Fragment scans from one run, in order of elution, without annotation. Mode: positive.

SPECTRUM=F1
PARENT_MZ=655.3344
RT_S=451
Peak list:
m/z 655.3337 (100); m/z 410.2949 (4); m/z 89.0613 (2); m/z 151.1109 (2); m/z 307.2625 (2); m/z 121.1013 (2);
m/z 653.3895 (2); m/z 177.1103 (2); m/z 147.0472 (2); m/z 307.1078 (2)

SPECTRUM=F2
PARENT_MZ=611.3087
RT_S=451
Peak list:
m/z 611.3076 (100); m/z 227.1996 (3); m/z 307.2627 (3); m/z 525.2852 (1); m/z 607.8789 (1); m/z 95.0835 (1);
m/z 133.0872 (1); m/z 609.0280 (1)

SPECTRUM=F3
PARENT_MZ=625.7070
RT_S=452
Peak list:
m/z 623.0317 (100); m/z 622.0281 (70); m/z 624.0333 (19); m/z 540.0045 (13); m/z 541.0072 (9); m/z 625.7022 (7);
m/z 477.9909 (5); m/z 558.0170 (4); m/z 393.9702 (4); m/z 478.9896 (4)

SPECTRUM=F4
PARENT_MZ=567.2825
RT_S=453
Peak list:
m/z 567.2802 (100); m/z 227.1999 (3); m/z 525.2949 (1); m/z 565.3584 (1); m/z 307.2586 (1); m/z 228.2028 (1);
m/z 565.3284 (1); m/z 133.0857 (1); m/z 80.9475 (1)

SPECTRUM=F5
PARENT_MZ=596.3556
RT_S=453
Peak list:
m/z 596.3514 (100); m/z 227.2004 (9); m/z 133.0851 (7); m/z 307.2601 (6); m/z 308.2727 (6); m/z 593.3508 (6);
m/z 349.1780 (5); m/z 594.6781 (5); m/z 303.1152 (5); m/z 551.9883 (5)

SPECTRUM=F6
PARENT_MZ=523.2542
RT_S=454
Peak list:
m/z 523.2548 (100); m/z 227.1976 (3); m/z 255.2415 (2); m/z 521.3162 (2); m/z 80.9466 (1)

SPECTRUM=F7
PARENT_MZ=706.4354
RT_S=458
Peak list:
m/z 706.4322 (100); m/z 307.2653 (12); m/z 133.0875 (4); m/z 703.9202 (4); m/z 308.2679 (3); m/z 89.0608 (3);
m/z 309.2774 (2); m/z 704.4725 (2); m/z 131.0699 (2); m/z 177.1136 (2)

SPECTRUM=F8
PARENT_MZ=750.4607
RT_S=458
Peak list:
m/z 750.4593 (100); m/z 307.2656 (11); m/z 684.9268 (4); m/z 89.0595 (3); m/z 308.2705 (3); m/z 133.0841 (2)

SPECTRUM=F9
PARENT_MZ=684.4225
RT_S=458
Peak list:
m/z 684.4188 (100); m/z 307.2660 (15); m/z 133.0866 (8); m/z 681.9149 (5); m/z 227.2007 (4); m/z 681.4032 (4);
m/z 308.2679 (3); m/z 263.2368 (2); m/z 309.2790 (2); m/z 261.1390 (2)

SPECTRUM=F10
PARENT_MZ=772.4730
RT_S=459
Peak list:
m/z 772.4749 (100); m/z 255.2333 (37); m/z 307.2693 (11); m/z 133.0879 (9); m/z 256.2346 (7); m/z 769.4612 (7);
m/z 89.0611 (6); m/z 706.9355 (6); m/z 706.4265 (6); m/z 177.1158 (4)

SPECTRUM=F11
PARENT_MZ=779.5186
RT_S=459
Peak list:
m/z 779.5162 (100); m/z 305.2473 (2); m/z 750.9623 (1); m/z 133.0871 (1); m/z 307.2608 (1); m/z 256.2354 (1);
m/z 777.4988 (1)

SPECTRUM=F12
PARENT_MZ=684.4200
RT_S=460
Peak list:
m/z 684.4199 (100); m/z 307.2663 (15); m/z 507.2761 (8); m/z 133.0869 (6); m/z 308.2622 (4); m/z 508.2647 (3);
m/z 681.4125 (3); m/z 255.2311 (3); m/z 283.2679 (3)

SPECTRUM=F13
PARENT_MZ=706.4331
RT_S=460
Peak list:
m/z 706.4332 (100); m/z 307.2629 (15); m/z 89.0589 (9); m/z 507.2749 (7); m/z 177.1131 (5); m/z 133.0852 (5)

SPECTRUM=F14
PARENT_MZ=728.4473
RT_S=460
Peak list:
m/z 255.2327 (100); m/z 728.4470 (73); m/z 256.2348 (18); m/z 133.0889 (16); m/z 307.2637 (14); m/z 89.0610 (8);
m/z 308.2663 (8); m/z 507.2828 (5); m/z 662.9083 (4); m/z 709.7670 (4)

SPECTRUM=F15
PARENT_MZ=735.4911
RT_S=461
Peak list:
m/z 735.4905 (100); m/z 305.2489 (3); m/z 507.2785 (2); m/z 307.2650 (1); m/z 706.4265 (1); m/z 706.9301 (1);
m/z 89.0609 (1); m/z 732.5073 (1)

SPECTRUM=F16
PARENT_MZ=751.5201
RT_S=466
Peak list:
m/z 751.5190 (100); m/z 283.2624 (1)

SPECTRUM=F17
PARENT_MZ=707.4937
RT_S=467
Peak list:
m/z 707.4929 (100)

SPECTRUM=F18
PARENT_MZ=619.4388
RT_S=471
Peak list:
m/z 619.4398 (100); m/z 540.0060 (37); m/z 477.9898 (13); m/z 558.0172 (11); m/z 475.9946 (8); m/z 455.9870 (7);
m/z 393.9716 (7); m/z 415.9720 (5); m/z 413.9766 (5); m/z 331.9539 (3)

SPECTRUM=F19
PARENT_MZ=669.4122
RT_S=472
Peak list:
m/z 669.4104 (100); m/z 307.2592 (6); m/z 281.2468 (4); m/z 667.4462 (3); m/z 354.0783 (2); m/z 283.2581 (2)

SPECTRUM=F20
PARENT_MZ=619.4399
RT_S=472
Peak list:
m/z 619.4399 (100); m/z 540.0066 (89); m/z 477.9899 (35); m/z 558.0164 (29); m/z 393.9713 (21); m/z 475.9946 (19);
m/z 455.9883 (17); m/z 415.9731 (14); m/z 413.9773 (14); m/z 331.9522 (10)

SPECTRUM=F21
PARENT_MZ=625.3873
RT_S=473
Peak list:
m/z 622.0287 (100); m/z 623.0319 (25); m/z 625.3843 (18); m/z 540.0070 (12); m/z 477.9889 (5); m/z 558.0183 (4);
m/z 393.9718 (3); m/z 541.0066 (3); m/z 455.9872 (2); m/z 475.9947 (2)

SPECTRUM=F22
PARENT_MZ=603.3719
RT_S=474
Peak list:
m/z 603.3705 (100); m/z 307.2648 (4); m/z 308.2659 (2); m/z 133.0878 (1); m/z 346.1592 (1); m/z 600.3627 (1);
m/z 121.1003 (1); m/z 109.1022 (1); m/z 348.1517 (1); m/z 601.3743 (1)

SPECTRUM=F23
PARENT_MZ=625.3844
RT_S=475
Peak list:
m/z 622.0286 (100); m/z 623.0317 (24); m/z 540.0049 (11); m/z 477.9897 (5); m/z 558.0153 (4); m/z 475.9925 (3);
m/z 625.3862 (3); m/z 455.9870 (2); m/z 393.9724 (2); m/z 541.0092 (2)

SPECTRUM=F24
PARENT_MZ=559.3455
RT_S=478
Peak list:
m/z 559.3460 (100); m/z 307.2675 (5); m/z 133.0855 (2); m/z 515.3172 (2); m/z 223.0896 (1)

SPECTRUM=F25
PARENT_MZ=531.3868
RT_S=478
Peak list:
m/z 531.3852 (100); m/z 307.2633 (9); m/z 123.1153 (4); m/z 82.9443 (3); m/z 133.0841 (3); m/z 308.2619 (3);
m/z 218.0985 (3); m/z 95.0837 (3)

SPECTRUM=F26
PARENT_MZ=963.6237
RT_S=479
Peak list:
m/z 963.6230 (100); m/z 307.2651 (2); m/z 308.2662 (1); m/z 133.0845 (1)

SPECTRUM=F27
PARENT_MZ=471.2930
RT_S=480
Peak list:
m/z 471.2921 (100); m/z 307.2642 (13); m/z 468.2913 (13); m/z 95.0865 (9); m/z 80.9471 (7); m/z 133.0891 (6);
m/z 218.0992 (5); m/z 73.0298 (4); m/z 468.7839 (4); m/z 109.1004 (4)

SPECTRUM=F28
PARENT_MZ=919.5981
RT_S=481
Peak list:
m/z 919.5963 (100); m/z 307.2628 (1); m/z 308.2664 (1)

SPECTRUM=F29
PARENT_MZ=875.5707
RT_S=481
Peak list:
m/z 875.5702 (100); m/z 307.2636 (1)

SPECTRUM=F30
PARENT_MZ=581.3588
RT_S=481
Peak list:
m/z 581.3569 (100); m/z 307.2622 (4); m/z 308.2668 (3); m/z 579.3431 (2); m/z 213.0136 (1); m/z 89.0585 (1);
m/z 109.0999 (1); m/z 304.2549 (1); m/z 558.0064 (1); m/z 188.1043 (1)

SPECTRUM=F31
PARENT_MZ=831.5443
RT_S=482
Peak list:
m/z 831.5436 (100); m/z 308.2649 (1)

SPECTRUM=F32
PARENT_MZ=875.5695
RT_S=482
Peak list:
m/z 875.5704 (100); m/z 307.2620 (1); m/z 308.2668 (1)

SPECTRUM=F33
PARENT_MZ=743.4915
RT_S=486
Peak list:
m/z 743.4913 (100)

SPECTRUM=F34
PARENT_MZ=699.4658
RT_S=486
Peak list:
m/z 699.4653 (100)

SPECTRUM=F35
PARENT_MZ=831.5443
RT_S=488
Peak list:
m/z 831.5445 (100); m/z 307.2630 (1); m/z 308.2678 (1)

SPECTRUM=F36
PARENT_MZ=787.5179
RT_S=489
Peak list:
m/z 787.5174 (100)

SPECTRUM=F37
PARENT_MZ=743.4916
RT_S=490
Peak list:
m/z 743.4915 (100); m/z 308.2668 (1)

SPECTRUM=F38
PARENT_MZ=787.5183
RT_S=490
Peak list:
m/z 787.5175 (100); m/z 308.2647 (1)

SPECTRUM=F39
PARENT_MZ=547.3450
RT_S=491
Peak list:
m/z 547.3456 (100); m/z 283.2609 (12); m/z 307.2645 (8); m/z 270.2809 (7); m/z 284.2673 (5); m/z 282.2755 (2);
m/z 308.2671 (2); m/z 121.0992 (1); m/z 89.0598 (1)

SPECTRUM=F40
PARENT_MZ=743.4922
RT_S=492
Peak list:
m/z 743.4915 (100); m/z 743.3633 (1)

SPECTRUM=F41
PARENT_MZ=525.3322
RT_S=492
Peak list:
m/z 523.3611 (100); m/z 525.3324 (69); m/z 283.2644 (12); m/z 284.2648 (3); m/z 354.0748 (1); m/z 377.2138 (1)

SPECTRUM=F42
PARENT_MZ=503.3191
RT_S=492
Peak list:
m/z 503.3191 (100); m/z 283.2636 (17); m/z 284.2650 (5); m/z 307.2667 (2); m/z 501.3708 (1); m/z 89.0578 (1);
m/z 500.3094 (1)

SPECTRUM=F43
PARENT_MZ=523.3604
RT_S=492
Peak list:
m/z 523.3613 (100); m/z 283.2636 (13); m/z 80.9472 (4)

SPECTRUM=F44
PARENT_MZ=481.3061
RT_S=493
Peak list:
m/z 481.3054 (100); m/z 479.3341 (28); m/z 283.2629 (28); m/z 284.2673 (4); m/z 133.0849 (2); m/z 89.0572 (1);
m/z 321.1227 (1); m/z 109.1019 (1)

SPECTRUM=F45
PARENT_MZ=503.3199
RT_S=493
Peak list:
m/z 503.3185 (100); m/z 283.2604 (7); m/z 501.3723 (5); m/z 284.2713 (3); m/z 500.3383 (2)

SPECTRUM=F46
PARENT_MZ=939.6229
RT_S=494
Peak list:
m/z 939.6228 (100); m/z 283.2645 (3); m/z 284.2635 (2); m/z 133.0870 (1); m/z 935.6740 (1)

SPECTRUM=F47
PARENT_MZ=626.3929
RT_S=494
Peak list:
m/z 623.0329 (100); m/z 626.3930 (30); m/z 624.0345 (26); m/z 541.0075 (11); m/z 478.9897 (5); m/z 309.2817 (3);
m/z 559.0167 (3); m/z 622.0292 (3); m/z 542.0062 (3); m/z 477.9940 (2)

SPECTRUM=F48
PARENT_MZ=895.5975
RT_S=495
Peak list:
m/z 895.5968 (100); m/z 283.2626 (1); m/z 284.2630 (1)

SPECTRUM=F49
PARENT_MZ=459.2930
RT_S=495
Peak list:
m/z 459.2908 (100); m/z 283.2635 (29); m/z 456.4349 (15); m/z 174.0710 (11); m/z 457.3510 (9); m/z 200.2023 (7)

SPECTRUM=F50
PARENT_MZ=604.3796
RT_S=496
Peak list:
m/z 604.3781 (100); m/z 309.2812 (12); m/z 307.2640 (9); m/z 311.2934 (4); m/z 310.2800 (3); m/z 560.3459 (2)

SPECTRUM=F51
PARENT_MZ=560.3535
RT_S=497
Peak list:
m/z 560.3526 (100); m/z 309.2796 (9); m/z 310.2833 (2); m/z 393.2112 (1); m/z 133.0865 (1); m/z 89.0565 (1);
m/z 177.1125 (1)

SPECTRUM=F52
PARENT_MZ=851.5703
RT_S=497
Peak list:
m/z 851.5708 (100); m/z 659.2861 (1); m/z 538.3423 (1); m/z 538.8347 (1); m/z 283.2664 (1); m/z 717.2474 (1);
m/z 284.2632 (1); m/z 660.2945 (1)

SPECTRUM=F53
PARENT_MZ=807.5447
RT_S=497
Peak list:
m/z 807.5439 (100); m/z 283.2648 (1); m/z 284.2668 (1)

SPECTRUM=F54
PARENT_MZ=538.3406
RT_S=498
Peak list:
m/z 538.3394 (100); m/z 309.2789 (11); m/z 310.2816 (3); m/z 89.0590 (1); m/z 311.2866 (1); m/z 349.1802 (1);
m/z 256.2622 (1); m/z 393.2053 (1); m/z 81.0695 (1)

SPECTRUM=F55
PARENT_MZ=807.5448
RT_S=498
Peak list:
m/z 807.5446 (100); m/z 283.2655 (1); m/z 354.0760 (1); m/z 284.2695 (1)

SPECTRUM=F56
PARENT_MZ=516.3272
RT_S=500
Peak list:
m/z 516.3265 (100); m/z 309.2798 (8); m/z 310.2832 (3); m/z 311.2925 (1); m/z 513.3156 (1); m/z 513.5075 (1);
m/z 89.0602 (1); m/z 177.1099 (1); m/z 151.1427 (1)

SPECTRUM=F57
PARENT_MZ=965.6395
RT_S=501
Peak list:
m/z 965.6388 (100); m/z 309.2802 (2); m/z 310.2810 (2)

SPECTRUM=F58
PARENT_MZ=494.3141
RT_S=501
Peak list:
m/z 494.3156 (100); m/z 309.2781 (14); m/z 310.2839 (4); m/z 437.1909 (4); m/z 218.1007 (3); m/z 80.9488 (3)

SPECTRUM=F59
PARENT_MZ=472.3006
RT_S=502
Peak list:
m/z 472.3006 (100); m/z 309.2791 (21); m/z 310.2782 (11); m/z 299.1173 (5); m/z 102.0683 (4); m/z 135.1152 (4)

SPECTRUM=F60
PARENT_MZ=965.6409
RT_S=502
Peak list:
m/z 965.6372 (100); m/z 877.5873 (9); m/z 833.5640 (8); m/z 878.5929 (6); m/z 963.6150 (4)

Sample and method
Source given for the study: Marine Sediment
Mass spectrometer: impact
Study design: Marine reef sediment samples were extracted with methanol and profiled by untargeted LC-MS/MS for a molecular networking survey. No experimental treatment groups are defined; samples are environmental sediments with solvent blanks and standard mixes.
Sample: method: C18 RP-UHPLC, positive mode, Bruker maXis Impact; material: marine reef sediment; extract: 50% methanol
Title: SEED Sediment Samples Dec 2018
